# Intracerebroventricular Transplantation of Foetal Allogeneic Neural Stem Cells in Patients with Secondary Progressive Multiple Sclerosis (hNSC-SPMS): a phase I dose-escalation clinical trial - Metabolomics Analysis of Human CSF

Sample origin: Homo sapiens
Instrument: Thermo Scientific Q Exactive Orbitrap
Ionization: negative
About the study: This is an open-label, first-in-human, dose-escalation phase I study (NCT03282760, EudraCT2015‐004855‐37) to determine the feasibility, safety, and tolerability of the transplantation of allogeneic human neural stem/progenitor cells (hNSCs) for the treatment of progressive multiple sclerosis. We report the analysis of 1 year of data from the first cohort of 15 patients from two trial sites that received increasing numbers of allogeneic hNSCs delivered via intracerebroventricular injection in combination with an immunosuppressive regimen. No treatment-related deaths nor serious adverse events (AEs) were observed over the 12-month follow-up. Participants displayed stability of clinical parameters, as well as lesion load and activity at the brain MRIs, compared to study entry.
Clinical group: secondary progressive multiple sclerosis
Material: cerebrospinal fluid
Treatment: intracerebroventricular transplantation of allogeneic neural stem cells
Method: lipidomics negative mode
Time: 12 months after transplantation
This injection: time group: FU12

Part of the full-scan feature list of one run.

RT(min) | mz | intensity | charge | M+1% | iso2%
1.98 | 152.9670 | 9.9e4 | - | - | -
1.98 | 210.0659 | 9.4e4 | - | - | -
1.98 | 247.0312 | 9.3e4 | - | - | -
1.98 | 387.0974 | 8.4e4 | - | - | -
1.98 | 307.1915 | 7.7e4 | - | - | -
1.98 | 169.0337 | 5.2e4 | - | - | -
1.98 | 210.0703 | 5.1e4 | - | - | -
1.98 | 133.9847 | 5.1e4 | - | - | -
1.98 | 193.0350 | 4.9e4 | - | - | -
1.98 | 280.9819 | 4.6e4 | - | - | -
1.98 | 153.0021 | 4.4e4 | - | - | -
1.98 | 209.0302 | 4.3e4 | - | - | -
1.98 | 207.0873 | 3.8e4 | - | - | -
1.98 | 281.9797 | 3.5e4 | - | - | -
1.98 | 195.0144 | 2.9e4 | - | - | -
1.98 | 169.0159 | 2.7e4 | - | - | -
1.98 | 329.0733 | 2.6e4 | - | - | -
1.98 | 179.0193 | 2.6e4 | - | - | -
1.98 | 168.0188 | 2.5e4 | - | - | -
1.98 | 279.1716 | 2.3e4 | - | - | -
1.98 | 187.0220 | 2.3e4 | - | - | -
1.98 | 152.9845 | 1.8e4 | - | - | -
1.98 | 261.1452 | 1.7e4 | - | - | -
1.98 | 126.9037 | 1.7e4 | - | - | -
1.98 | 126.0547 | 1.2e4 | - | - | -
1.99 | 507.0304 | 4.5e4 | - | - | -
1.99 | 358.0143 | 4.1e4 | - | - | -
1.99 | 239.0232 | 3.3e4 | - | - | -
1.99 | 271.2281 | 3.2e4 | - | - | -
1.99 | 299.0072 | 3.1e4 | - | - | -
1.99 | 284.9744 | 2.7e4 | - | - | -
1.99 | 303.0212 | 2.4e4 | - | - | -
1.99 | 278.1512 | 1.5e4 | - | - | -
1.99 | 165.8160 | 1.4e4 | - | - | -
2.00 | 509.0097 | 1.3e5 | - | - | -
2.00 | 509.0640 | 1.2e5 | - | - | -
2.00 | 743.1393 | 1.1e5 | - | - | -
2.00 | 429.0465 | 1.1e5 | 1 | 37 | -
2.00 | 244.9974 | 1.0e5 | - | - | -
2.00 | 471.0660 | 9.0e4 | - | - | -
